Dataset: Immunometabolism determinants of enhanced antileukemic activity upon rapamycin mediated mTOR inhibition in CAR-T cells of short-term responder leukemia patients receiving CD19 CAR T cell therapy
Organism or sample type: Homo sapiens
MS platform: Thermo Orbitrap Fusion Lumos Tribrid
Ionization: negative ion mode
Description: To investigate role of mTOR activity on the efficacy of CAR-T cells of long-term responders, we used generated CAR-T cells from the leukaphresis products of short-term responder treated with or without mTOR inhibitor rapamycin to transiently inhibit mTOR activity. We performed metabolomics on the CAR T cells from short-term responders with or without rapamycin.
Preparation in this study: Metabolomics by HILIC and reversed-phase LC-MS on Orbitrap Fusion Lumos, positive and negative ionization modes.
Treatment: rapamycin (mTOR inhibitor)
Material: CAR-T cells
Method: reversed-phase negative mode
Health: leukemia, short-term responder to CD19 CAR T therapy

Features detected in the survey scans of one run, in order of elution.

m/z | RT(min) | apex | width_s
181.0483 | 10.12 | 7.6e4 | 10
165.0193 | 10.14 | 6.1e5 | 23
121.0295 | 10.18 | 1.7e5 | 27
308.1869 | 10.26 | 7.4e4 | 4
225.0076 | 10.30 | 1.1e5 | 5
265.8508 | 10.31 | 1.2e5 | 170
215.8684 | 10.32 | 3.4e5 | 116
227.8944 | 10.32 | 1.3e5 | 121
229.8743 | 10.33 | 1.3e5 | 187
371.9008 | 10.33 | 1.3e5 | 184
197.9024 | 10.33 | 7.5e4 | 119
275.8795 | 10.34 | 9.4e4 | 160
352.8536 | 10.36 | 2.0e5 | 126
221.8425 | 10.39 | 1.1e5 | 172
241.0846 | 10.41 | 8.5e4 | 5
417.0361 | 10.41 | 8.3e4 | 5
217.8655 | 10.42 | 2.1e5 | 116
257.9135 | 10.42 | 1.3e5 | 157
239.9030 | 10.43 | 3.3e5 | 187
303.9136 | 10.43 | 1.1e5 | 170
125.8732 | 10.44 | 9.9e4 | 116
225.8974 | 10.45 | 3.9e5 | 144
233.9308 | 10.45 | 2.3e5 | 186
186.1136 | 10.47 | 3.4e5 | 5
215.0924 | 10.48 | 4.1e5 | 18
101.9411 | 10.50 | 8.2e4 | 164
247.1187 | 10.51 | 1.6e5 | 5
135.9020 | 10.51 | 8.6e4 | 145
145.9308 | 10.52 | 6.5e5 | 159
285.9084 | 10.52 | 2.1e5 | 180
131.0714 | 10.52 | 2.0e5 | 29
162.9825 | 10.52 | 1.4e5 | 97
420.8413 | 10.55 | 1.1e5 | 119
217.1081 | 10.56 | 2.3e5 | 6
236.9290 | 10.56 | 1.7e5 | 163
231.1238 | 10.57 | 8.0e4 | 8
365.8850 | 10.57 | 7.9e4 | 147
261.8508 | 10.59 | 8.2e4 | 131
195.0639 | 10.67 | 2.6e5 | 5
193.0699 | 10.67 | 1.9e5 | 5
318.0046 | 10.67 | 8.2e4 | 5
209.9268 | 10.70 | 1.2e5 | 180
273.0533 | 10.72 | 1.8e5 | 4
269.1161 | 10.73 | 2.5e5 | 4
189.0769 | 10.73 | 1.8e5 | 10
347.1348 | 10.73 | 7.4e4 | 7
271.1186 | 10.74 | 1.6e5 | 60
225.0077 | 10.78 | 1.1e5 | 4
213.9638 | 10.79 | 2.8e5 | 4
185.0277 | 10.79 | 1.5e5 | 4
219.1058 | 10.79 | 9.4e4 | 37
267.8478 | 10.80 | 7.7e4 | 148
219.8454 | 10.81 | 1.5e5 | 177
207.0855 | 10.82 | 2.1e5 | 4
285.0977 | 10.83 | 7.5e4 | 40
273.0978 | 10.83 | 1.8e5 | 16
245.1030 | 10.85 | 1.7e5 | 9
211.0975 | 10.86 | 1.4e5 | 12
375.8778 | 10.86 | 7.6e4 | 163
179.0350 | 10.91 | 1.5e5 | 9
216.1240 | 10.92 | 5.3e5 | 6
172.0979 | 10.92 | 7.7e4 | 6
229.1081 | 10.95 | 3.9e5 | 6
261.0356 | 10.95 | 1.4e5 | 8
149.0608 | 10.95 | 9.8e4 | 7
239.0537 | 10.95 | 1.9e5 | 7
315.9888 | 10.95 | 1.7e5 | 7
313.1294 | 10.95 | 1.1e5 | 16
329.1229 | 10.95 | 9.5e4 | 6
270.9912 | 10.95 | 8.5e4 | 6
200.1292 | 10.97 | 2.0e5 | 5
175.0796 | 10.97 | 8.1e4 | 45
231.1238 | 11.00 | 2.7e5 | 5
241.1081 | 11.01 | 1.6e5 | 123
157.0871 | 11.01 | 1.1e5 | 14
333.1556 | 11.03 | 1.3e5 | 56
163.0401 | 11.03 | 9.6e4 | 9
193.0506 | 11.03 | 8.3e4 | 29
199.0976 | 11.05 | 3.0e5 | 13
299.1423 | 11.05 | 8.2e4 | 3
183.1026 | 11.06 | 9.9e4 | 8
343.1398 | 11.07 | 5.1e5 | 9
103.0401 | 11.07 | 1.0e5 | 5
275.1134 | 11.07 | 9.6e4 | 6
118.9269 | 11.07 | 8.2e4 | 65
231.1058 | 11.07 | 7.4e4 | 40
343.1012 | 11.08 | 1.5e5 | 5
255.1237 | 11.08 | 1.3e5 | 14
173.0819 | 11.09 | 4.9e5 | 7
317.1606 | 11.12 | 1.7e5 | 122
390.2133 | 11.12 | 7.9e4 | 5
317.1970 | 11.12 | 7.5e4 | 38
360.2391 | 11.13 | 1.1e5 | 4
407.1925 | 11.16 | 1.2e5 | 27
209.0795 | 11.17 | 6.4e5 | 5
297.1343 | 11.17 | 4.0e5 | 10
125.0972 | 11.17 | 2.3e5 | 5
332.0201 | 11.17 | 1.6e5 | 5
253.1080 | 11.17 | 1.1e5 | 7
277.0668 | 11.17 | 1.1e5 | 4
285.1342 | 11.18 | 1.1e5 | 43
256.1554 | 11.19 | 1.3e5 | 5
207.0079 | 11.19 | 1.1e5 | 64
317.1241 | 11.19 | 9.2e4 | 8
309.9634 | 11.20 | 3.7e5 | 5
299.9346 | 11.20 | 1.9e5 | 5
247.9631 | 11.20 | 1.6e5 | 5
359.1346 | 11.20 | 8.9e4 | 6
289.9058 | 11.20 | 8.0e4 | 4
359.9457 | 11.21 | 1.1e5 | 5
349.9169 | 11.21 | 9.0e4 | 4
301.9316 | 11.21 | 8.6e4 | 4
149.0608 | 11.21 | 7.8e4 | 8
258.1710 | 11.22 | 1.1e5 | 5
169.0871 | 11.23 | 1.1e5 | 26
255.0873 | 11.25 | 2.1e5 | 7
269.1029 | 11.25 | 1.3e5 | 9
233.1215 | 11.25 | 1.4e5 | 43
229.1082 | 11.26 | 3.6e5 | 6
197.0819 | 11.26 | 1.2e5 | 32
267.1235 | 11.26 | 7.6e4 | 23
195.1027 | 11.27 | 9.6e4 | 9
158.9786 | 11.29 | 2.7e5 | 237
259.1186 | 11.30 | 2.4e5 | 17
257.1030 | 11.30 | 1.6e5 | 19
180.9920 | 11.30 | 8.3e4 | 11
391.1974 | 11.32 | 1.3e5 | 105
138.0197 | 11.34 | 3.1e5 | 20
275.1499 | 11.34 | 1.6e5 | 6
205.0292 | 11.34 | 1.3e5 | 84
183.1026 | 11.34 | 1.3e5 | 7
375.1659 | 11.35 | 1.1e5 | 31
139.1128 | 11.35 | 1.0e5 | 7
249.0748 | 11.35 | 8.7e4 | 5
241.0390 | 11.36 | 8.1e4 | 4
155.0126 | 11.36 | 8.0e4 | 66
223.0284 | 11.37 | 3.1e5 | 5
195.0073 | 11.37 | 1.1e5 | 62
243.1238 | 11.38 | 4.5e5 | 6
163.8975 | 11.38 | 8.8e4 | 135
151.0764 | 11.39 | 2.0e5 | 5
315.1450 | 11.39 | 1.2e5 | 105
189.0952 | 11.40 | 1.9e5 | 39
146.9612 | 11.41 | 9.3e4 | 183
245.1394 | 11.42 | 2.6e5 | 5
465.2339 | 11.42 | 9.0e4 | 65
379.1972 | 11.43 | 8.3e4 | 46
240.1605 | 11.44 | 3.8e5 | 5
215.1287 | 11.45 | 1.7e5 | 11
219.0084 | 11.45 | 1.1e5 | 58
145.0870 | 11.46 | 2.2e5 | 8
193.0870 | 11.47 | 1.3e5 | 6
289.1293 | 11.47 | 8.2e4 | 103
220.1042 | 11.48 | 3.5e5 | 5
258.1710 | 11.48 | 1.9e5 | 5
191.0134 | 11.48 | 1.7e5 | 140
245.1214 | 11.48 | 8.5e4 | 41
179.0714 | 11.49 | 8.9e4 | 5
301.2021 | 11.50 | 2.6e5 | 12
137.0244 | 11.50 | 1.5e5 | 17
186.9824 | 11.51 | 1.3e5 | 54
212.9792 | 11.51 | 1.0e5 | 59
162.9989 | 11.52 | 2.7e5 | 58
269.1393 | 11.52 | 1.3e5 | 24
253.0304 | 11.52 | 8.1e4 | 60
449.2030 | 11.53 | 7.8e4 | 5
213.0157 | 11.54 | 1.1e5 | 61
213.1132 | 11.56 | 2.0e5 | 8
247.1371 | 11.56 | 1.7e5 | 44
327.1449 | 11.56 | 9.0e4 | 81
118.9268 | 11.56 | 8.7e4 | 25
273.1342 | 11.57 | 2.2e5 | 68
301.1657 | 11.57 | 8.9e4 | 70
211.1339 | 11.58 | 9.0e4 | 14
211.0000 | 11.59 | 6.4e5 | 33
155.0714 | 11.59 | 2.2e5 | 8
147.0063 | 11.59 | 1.3e5 | 73
167.0714 | 11.59 | 8.1e4 | 15
206.9885 | 11.60 | 4.8e5 | 44
188.9979 | 11.60 | 3.0e5 | 187
185.0819 | 11.60 | 1.9e5 | 48
345.2282 | 11.60 | 9.4e4 | 5
193.0506 | 11.60 | 8.3e4 | 8
223.0284 | 11.62 | 3.7e5 | 4
196.9844 | 11.62 | 2.0e5 | 44
281.1395 | 11.62 | 8.8e4 | 7
171.1027 | 11.63 | 2.5e5 | 8
139.1129 | 11.63 | 1.2e5 | 5
183.1026 | 11.63 | 1.0e5 | 6
223.0953 | 11.64 | 4.6e5 | 5
346.0358 | 11.64 | 8.2e4 | 3
168.9894 | 11.65 | 3.2e5 | 59
347.1711 | 11.66 | 7.7e4 | 69
191.1078 | 11.68 | 2.7e5 | 5
118.9265 | 11.68 | 9.4e4 | 8
143.0714 | 11.69 | 1.3e5 | 164
273.0968 | 11.69 | 1.2e5 | 7
361.1504 | 11.69 | 9.4e4 | 18
173.0031 | 11.70 | 2.1e5 | 65
159.1027 | 11.72 | 1.5e5 | 7
